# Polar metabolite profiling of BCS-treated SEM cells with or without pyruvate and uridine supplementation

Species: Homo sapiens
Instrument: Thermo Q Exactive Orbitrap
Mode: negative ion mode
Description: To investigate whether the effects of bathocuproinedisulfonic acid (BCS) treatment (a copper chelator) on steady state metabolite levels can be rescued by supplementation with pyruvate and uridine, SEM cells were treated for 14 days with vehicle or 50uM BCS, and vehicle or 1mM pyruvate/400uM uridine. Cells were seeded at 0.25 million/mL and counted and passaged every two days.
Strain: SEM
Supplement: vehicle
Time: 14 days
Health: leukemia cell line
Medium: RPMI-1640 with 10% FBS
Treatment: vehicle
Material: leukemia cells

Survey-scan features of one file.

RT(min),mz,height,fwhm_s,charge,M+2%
8.06,287.052,8.2e5,10,1,-
8.06,379.032,1.3e5,12,-,-
8.07,362.040,9.2e5,14,-,-
8.07,380.052,6.3e5,12,-,-
8.07,160.991,6.2e5,20,-,-
8.07,380.065,5.4e5,13,-,-
8.07,378.049,4.4e5,14,1,-
8.07,362.053,3.2e5,17,-,-
8.07,111.020,2.8e5,14,-,-
8.07,353.008,1.9e5,11,-,-
8.07,477.069,1.4e5,12,-,-
8.07,133.014,1.2e5,18,-,-
8.07,395.064,8.6e4,18,-,-
8.07,149.045,8.5e4,9,-,-
8.07,211.986,6.8e4,8,-,-
8.07,474.985,5.8e4,14,-,-
8.09,349.014,4.7e5,10,1,-
8.09,163.017,2.6e5,8,-,-
8.09,305.024,2.4e5,8,1,-
8.09,258.023,8.9e4,8,-,-
8.09,459.025,6.7e4,14,-,-
8.09,112.999,5.9e4,6,-,-
8.12,174.012,5.4e5,30,-,-
8.12,367.069,2.4e5,6,-,-
8.12,220.983,1.6e5,10,-,-
8.12,345.027,1.5e5,12,-,-
8.12,266.998,1.4e5,15,-,-
8.12,393.049,1.4e5,13,-,-
8.12,397.007,9.5e4,17,-,-
8.12,382.964,8.4e4,12,-,-
8.12,134.865,8.0e4,6,-,-
8.14,377.034,1.8e5,14,-,-
8.14,359.048,1.0e5,8,-,-
8.14,331.051,7.3e4,13,-,-
8.14,365.054,5.3e5,15,1,-
8.14,195.051,4.7e5,12,-,-
8.14,369.013,4.6e5,9,1,-
8.14,167.021,4.3e5,9,-,-
8.14,195.811,3.1e5,20,-,-
8.14,257.041,2.4e5,8,-,-
8.14,446.990,2.0e5,9,1,-
8.14,199.805,1.6e5,17,-,-
8.14,189.021,1.5e5,15,-,-
8.14,364.056,1.3e5,15,-,-
8.14,421.073,1.3e5,6,-,-
8.14,376.050,1.2e5,21,-,-
8.14,132.868,1.2e5,17,-,-
8.14,163.036,1.0e5,8,-,-
8.14,160.842,9.8e4,6,-,-
8.14,374.113,8.2e4,7,-,-
8.16,349.039,5.5e5,9,1,-
8.16,338.061,4.0e5,7,-,-
8.16,291.053,3.8e5,6,-,-
8.16,290.056,9.8e4,6,-,-
8.16,365.013,8.3e4,6,-,-
8.17,87.009,1.0e6,6,-,-
8.17,211.001,5.7e5,9,-,-
8.17,163.018,5.3e5,8,-,-
8.17,197.808,4.0e5,20,-,-
8.17,163.030,3.9e5,12,-,-
8.17,373.062,3.3e5,12,-,-
8.17,315.033,2.1e5,13,-,-
8.17,162.970,1.9e5,14,-,-
8.17,353.036,1.8e5,14,-,-
8.17,201.052,1.8e5,6,-,-
8.17,173.082,1.7e5,14,-,-
8.17,162.839,1.5e5,9,-,-
8.17,394.008,1.2e5,9,-,-
8.17,321.064,8.9e4,17,-,-
8.17,264.061,7.0e4,3,-,-
8.17,431.030,6.3e4,11,-,-
8.17,297.023,5.8e4,9,-,-
8.19,329.073,2.8e5,7,-,-
8.19,335.001,7.3e4,12,-,-
8.19,336.062,1.1e6,9,-,-
8.19,104.007,6.3e5,12,-,-
8.19,339.074,5.1e5,6,1,-
8.19,380.986,4.1e5,11,-,-
8.19,383.064,2.1e5,6,-,-
8.19,338.077,1.4e5,6,-,-
8.19,395.044,1.2e5,15,-,-
8.19,293.068,8.6e4,6,-,-
8.19,103.031,6.8e4,6,-,-
8.21,263.058,4.3e5,9,-,-
8.21,357.067,2.7e5,10,-,-
8.21,351.055,1.1e5,6,-,-
8.22,299.062,3.3e5,7,-,-
8.22,341.018,2.6e5,9,1,-
8.22,118.014,1.2e5,38,-,-
8.22,353.089,1.1e5,12,-,-
8.22,248.054,8.7e4,12,-,-
8.22,535.005,6.8e4,6,-,-
8.24,279.085,7.2e4,6,-,-
8.24,117.019,1.3e6,51,-,-
8.24,380.065,1.2e6,3,-,-
8.24,75.009,1.1e6,9,-,-
8.24,138.986,3.4e5,6,-,-
8.24,362.993,2.9e5,3,-,-
8.24,271.066,2.1e5,4,-,-
8.24,586.992,1.9e5,2,-,-
8.24,229.958,1.7e5,6,-,-
8.24,426.069,1.5e5,4,-,-
8.24,260.992,1.3e5,3,-,-
8.24,366.987,1.3e5,6,-,-
8.24,161.026,1.2e5,7,-,-
8.24,317.014,1.2e5,7,-,-
8.24,350.975,1.2e5,4,-,-
8.24,105.008,1.2e5,12,-,-
8.24,108.004,1.2e5,6,-,-
8.24,349.058,1.1e5,9,-,-
8.24,354.068,1.1e5,11,-,-
8.24,197.977,1.1e5,6,-,-
8.24,330.047,9.6e4,4,-,-
8.24,418.995,9.3e4,7,-,-
8.24,198.986,9.2e4,12,-,-
8.24,243.009,8.5e4,9,-,-
8.24,381.988,8.1e4,15,-,-
8.24,507.010,8.1e4,7,-,-
8.24,382.982,7.6e4,4,-,-
8.24,289.029,6.7e4,5,-,-
8.24,302.051,6.3e4,4,-,-
8.26,589.031,8.9e4,9,-,-
8.27,353.053,1.3e6,9,1,-
8.27,308.067,1.1e6,7,-,-
8.27,71.014,7.6e5,15,-,-
8.27,213.981,6.4e5,68,-,-
8.27,177.040,5.7e5,13,-,-
8.27,209.989,3.9e5,22,-,-
8.27,352.056,3.7e5,6,-,-
8.27,124.988,3.1e5,17,-,-
8.27,239.003,2.6e5,6,-,-
8.27,185.969,2.4e5,10,-,-
8.27,342.980,1.8e5,9,-,-
8.27,313.023,1.5e5,7,-,-
8.27,325.094,1.0e5,6,-,-
8.27,437.070,9.1e4,4,-,-
8.27,88.988,8.8e4,7,-,-
8.27,326.073,8.6e4,7,-,-
8.27,325.058,8.2e4,4,-,-
8.27,449.073,8.1e4,7,-,-
8.27,369.067,7.8e4,7,-,-
8.27,226.905,7.5e4,12,-,-
8.27,238.007,7.2e4,7,-,-
8.27,491.093,7.2e4,4,-,-
8.27,338.973,6.7e4,12,-,-
8.29,229.996,7.4e5,12,-,-
8.29,567.049,2.1e5,6,-,-
8.29,350.054,1.8e5,10,-,-
8.29,112.988,9.9e5,30,-,-
8.29,217.048,2.2e5,7,-,-
8.29,145.051,1.6e5,60,-,-
8.29,175.013,1.6e5,15,-,-
8.29,643.005,1.4e5,6,-,-
8.29,686.970,9.6e4,6,-,-
8.29,563.042,9.2e4,4,-,-
8.29,664.986,7.1e4,7,-,-
8.29,323.080,5.9e4,4,-,-
8.29,294.179,5.9e4,4,-,-
8.31,281.051,6.9e5,6,1,-
8.31,380.065,6.1e5,3,-,-
8.31,364.991,4.9e5,4,-,-
8.31,352.070,3.2e5,9,-,-
8.31,319.994,1.3e5,10,-,-
8.32,88.040,9.9e5,7,-,-
8.32,334.058,5.1e5,9,-,-
8.32,322.993,4.5e5,10,1,-
8.32,323.043,3.3e5,6,1,-
8.32,230.997,2.8e5,6,-,-
8.32,808.121,2.6e5,12,-,-
8.32,155.000,2.6e5,10,-,-
8.32,241.012,2.2e5,21,-,-
8.32,288.041,1.8e5,7,-,-
8.32,333.062,1.7e5,4,-,-
8.32,246.020,1.6e5,13,1,-
8.32,343.051,1.5e5,7,-,-
8.32,318.064,1.3e5,6,-,-
8.32,660.979,1.2e5,9,-,-
8.32,347.025,1.1e5,6,-,-
8.32,403.555,1.1e5,14,-,-
8.32,319.048,8.9e4,4,-,-
8.32,366.970,8.9e4,4,-,-
8.32,356.998,8.7e4,10,-,-
8.32,130.998,7.5e4,9,-,-
8.32,316.036,7.3e4,10,-,-
8.32,123.009,7.0e4,7,-,-
8.32,458.067,6.4e4,6,-,-
8.32,378.996,6.4e4,3,-,-
8.32,551.981,6.2e4,9,-,-
8.32,293.051,6.2e4,6,-,-
8.34,289.037,6.1e5,6,1,-
8.34,322.046,8.6e4,6,-,-
8.34,305.032,6.9e4,6,-,-
8.34,249.025,1.0e6,15,1,-
8.34,309.046,1.0e6,10,1,-
8.34,244.023,5.7e5,16,-,-
8.34,94.925,3.4e5,10,-,-
8.34,144.966,2.9e5,6,-,-
8.34,317.032,2.8e5,9,-,-
8.34,351.038,2.5e5,6,-,-
8.34,245.007,2.0e5,12,-,-
